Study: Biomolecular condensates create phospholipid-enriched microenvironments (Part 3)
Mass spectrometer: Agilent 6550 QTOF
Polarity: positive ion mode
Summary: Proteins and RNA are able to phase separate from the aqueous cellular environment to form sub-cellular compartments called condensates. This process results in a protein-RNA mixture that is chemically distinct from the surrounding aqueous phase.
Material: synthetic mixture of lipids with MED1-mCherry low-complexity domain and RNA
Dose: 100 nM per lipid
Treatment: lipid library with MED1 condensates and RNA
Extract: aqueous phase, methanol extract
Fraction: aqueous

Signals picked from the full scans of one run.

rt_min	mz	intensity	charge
0.81	131.082	5.4e4	-
0.85	773.587	2.1e5	1
0.92	295.210	1.1e5	-
0.92	432.238	5.3e4	-
0.94	295.184	6.7e4	-
0.97	415.212	1.3e5	1
0.99	335.011	1.1e5	-
0.99	312.210	6.4e4	-
1.00	60.044	8.7e4	-
1.07	310.202	1.1e6	-
1.07	354.229	1.0e5	-
1.09	674.463	1.6e5	1
1.09	353.233	6.3e4	-
1.10	241.181	5.6e4	-
1.12	292.191	1.2e5	-
1.12	255.195	6.0e4	-
1.12	391.284	5.8e4	-
1.12	424.364	5.8e4	1
1.12	227.164	5.2e4	-
1.14	254.175	5.3e4	-
1.14	297.242	5.3e4	-
1.15	325.201	2.1e5	1
1.17	311.195	2.9e5	-
1.17	792.629	1.4e5	1
1.17	266.212	1.1e5	-
1.17	283.226	5.2e4	-
1.19	294.206	5.9e5	-
1.19	294.178	5.2e5	-
1.19	220.170	1.4e5	1
1.19	295.204	1.2e5	-
1.19	321.315	9.6e4	1
1.19	338.342	6.8e4	-
1.19	468.390	6.6e4	1
1.19	154.086	6.5e4	-
1.19	269.211	6.2e4	1
1.19	255.232	5.9e4	1
1.19	371.316	5.2e4	-
1.20	237.113	8.5e5	1
1.20	504.324	5.0e5	1
1.20	238.144	1.1e5	-
1.20	351.227	1.1e5	1
1.20	209.117	1.0e5	-
1.20	149.023	8.4e4	-
1.20	59.059	7.5e4	-
1.20	165.054	7.0e4	-
1.20	269.247	7.0e4	1
1.20	335.331	6.9e4	-
1.20	219.138	6.9e4	-
1.20	241.216	6.6e4	1
1.22	221.117	1.9e5	1
1.22	250.987	1.2e5	-
1.22	277.181	1.1e5	1
1.22	315.080	1.0e5	-
1.22	487.297	9.5e4	1
1.22	276.195	6.1e4	-
1.22	227.200	5.5e4	-
1.24	387.065	1.1e5	-
1.27	927.427	2.7e5	1
1.27	853.379	9.1e4	1
1.28	869.376	4.1e6	1
1.28	901.346	1.2e5	-
1.30	801.553	1.3e5	1
1.32	885.370	3.2e6	1
1.32	902.397	9.2e5	1
1.32	1344.576	1.1e5	2
1.32	902.898	8.1e4	1
1.33	663.456	1.3e6	1
1.33	680.481	9.1e4	1
1.33	943.422	8.6e4	1
1.35	654.333	3.5e5	1
1.35	637.306	1.2e5	1
1.35	721.507	7.1e4	1
1.37	504.325	5.0e5	1
1.38	502.317	7.6e5	1
1.38	485.290	6.4e5	1
1.38	484.255	4.4e5	-
1.38	818.360	9.1e4	1
1.38	543.343	8.9e4	-
1.38	556.276	7.7e4	-
1.40	452.323	6.2e5	1
1.40	392.255	3.8e5	-
1.40	1177.459	9.5e4	1
1.42	366.374	8.3e4	-
1.43	254.212	6.0e4	-
1.45	393.289	2.0e7	1
1.45	376.261	8.4e6	1
1.45	338.344	5.5e6	1
1.45	751.514	2.0e6	1
1.45	226.181	1.2e6	1
1.45	768.539	5.8e5	1
1.45	675.678	4.9e5	1
1.45	244.192	4.3e5	1
1.45	208.171	1.9e5	-
1.45	434.314	1.6e5	1
1.45	209.156	1.5e5	1
1.45	198.186	1.3e5	-
1.45	191.144	7.8e4	-
1.45	173.133	6.1e4	-
1.48	354.338	2.3e5	1
1.48	310.312	7.9e4	-
